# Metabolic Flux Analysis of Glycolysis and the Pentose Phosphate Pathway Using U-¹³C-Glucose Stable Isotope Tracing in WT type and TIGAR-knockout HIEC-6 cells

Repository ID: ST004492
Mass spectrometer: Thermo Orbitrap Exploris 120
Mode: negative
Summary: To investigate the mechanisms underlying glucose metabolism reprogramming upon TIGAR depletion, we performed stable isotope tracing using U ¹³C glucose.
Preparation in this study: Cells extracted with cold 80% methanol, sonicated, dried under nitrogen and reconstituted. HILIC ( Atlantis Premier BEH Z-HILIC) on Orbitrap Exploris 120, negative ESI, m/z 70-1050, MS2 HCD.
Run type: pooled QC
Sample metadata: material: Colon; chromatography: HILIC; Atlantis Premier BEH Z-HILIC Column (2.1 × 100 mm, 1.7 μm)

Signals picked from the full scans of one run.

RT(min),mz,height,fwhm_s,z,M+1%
4.00,143.991,3.8e5,2,-,-
4.00,263.012,2.0e5,1,-,-
4.01,567.006,1.6e6,1,-,-
4.01,731.013,1.5e6,1,-,-
4.01,563.986,1.3e6,7,-,-
4.01,317.977,1.3e6,2,-,-
4.01,492.990,8.9e5,1,-,-
4.01,398.982,8.5e5,3,-,-
4.01,562.988,7.7e5,1,-,-
4.01,485.003,6.8e5,1,-,-
4.01,403.000,6.4e5,1,-,-
4.01,345.016,5.9e5,1,-,-
4.01,127.001,1.3e6,4,-,-
4.01,446.982,1.2e6,6,-,-
4.01,645.989,8.4e5,2,-,-
4.01,316.979,7.8e5,3,-,-
4.02,551.010,1.2e6,1,-,-
4.02,813.015,8.7e5,2,-,-
4.02,305.007,6.9e5,1,-,-
4.02,96.757,5.8e5,1,-,-
4.02,158.259,4.1e5,1,-,-
4.02,198.976,1.7e6,3,-,-
4.02,291.007,1.4e6,8,-,-
4.02,282.976,1.4e6,3,-,-
4.02,855.000,1.3e6,4,-,-
4.02,783.026,8.0e5,1,-,-
4.03,772.997,1.7e6,4,-,-
4.03,118.970,1.4e6,4,-,-
4.03,455.014,1.3e6,3,-,-
4.03,364.979,1.6e6,6,-,-
4.03,223.027,1.1e6,2,-,-
4.04,528.985,1.6e6,3,-,-
4.04,701.023,1.4e6,6,-,-
4.04,774.994,7.6e5,4,-,-
4.04,137.759,7.4e5,3,-,-
4.04,209.004,6.6e5,2,-,-
4.04,879.546,1.7e6,2,-,-
4.04,1043.552,1.5e6,5,2,166
4.04,306.021,7.9e5,4,-,-
4.04,937.003,7.5e5,3,-,-
4.04,1003.553,6.8e5,2,-,-
4.04,88.672,1.0e6,9,-,-
4.04,96.757,6.9e5,3,-,-
4.05,882.052,1.2e6,2,-,-
4.05,76.256,8.6e5,4,-,-
4.05,373.011,1.6e6,3,-,-
4.06,106.784,1.6e6,9,-,-
4.06,117.258,6.1e5,5,-,-
4.07,288.014,1.2e6,3,-,-
4.07,932.528,1.0e6,4,-,-
4.07,986.011,7.4e5,2,-,-
4.07,252.047,1.6e6,3,-,-
4.07,862.034,1.4e6,2,-,-
4.07,800.049,1.3e6,8,-,-
4.07,158.260,6.2e5,12,-,-
4.08,944.037,9.9e5,1,-,-
4.08,634.021,8.6e5,1,-,-
4.08,850.023,1.2e6,3,-,-
4.08,76.256,7.9e5,3,-,-
4.09,908.070,1.7e6,2,-,-
4.09,550.997,9.1e5,4,-,-
4.09,388.038,8.5e5,5,-,-
4.09,492.990,7.3e5,2,-,-
4.09,783.026,7.0e5,4,-,-
4.09,96.757,7.3e5,5,-,-
4.09,932.026,1.5e6,3,-,-
4.09,567.007,7.9e5,2,-,-
4.09,882.053,7.1e5,2,-,-
4.10,118.051,1.4e6,1,-,-
4.10,691.997,7.3e5,1,-,-
4.11,606.956,8.6e5,5,-,-
4.11,634.021,7.5e5,3,-,-
4.11,390.034,1.1e6,5,-,-
4.11,223.027,1.1e6,5,-,-
4.12,973.529,1.5e6,7,-,-
4.12,1003.553,9.5e5,5,-,-
4.12,116.929,9.2e5,8,-,-
4.13,891.025,1.5e6,7,-,-
4.13,119.054,1.3e6,4,-,-
4.13,990.566,8.0e5,2,-,-
4.13,305.039,7.5e5,2,-,-
4.14,1020.085,9.6e5,3,-,-
4.14,610.988,7.4e5,4,-,-
4.14,387.013,1.6e6,6,-,-
4.14,137.759,6.4e5,4,-,-
4.14,879.015,5.8e5,1,-,-
4.15,775.079,1.5e6,4,-,-
4.15,606.949,8.0e5,4,-,-
4.15,480.001,6.3e5,4,-,-
4.15,76.256,6.0e5,4,-,-
4.15,1026.010,9.8e5,4,-,-
4.15,387.004,8.7e5,5,-,-
4.15,550.997,7.4e5,2,-,-
4.15,891.526,7.0e5,4,-,-
4.15,882.052,6.6e5,3,-,-
4.16,633.063,9.7e5,4,-,-
4.16,658.000,6.3e5,15,-,-
4.16,1015.032,5.3e5,7,-,-
4.17,714.998,8.3e5,3,-,-
4.17,96.757,6.2e5,1,-,-
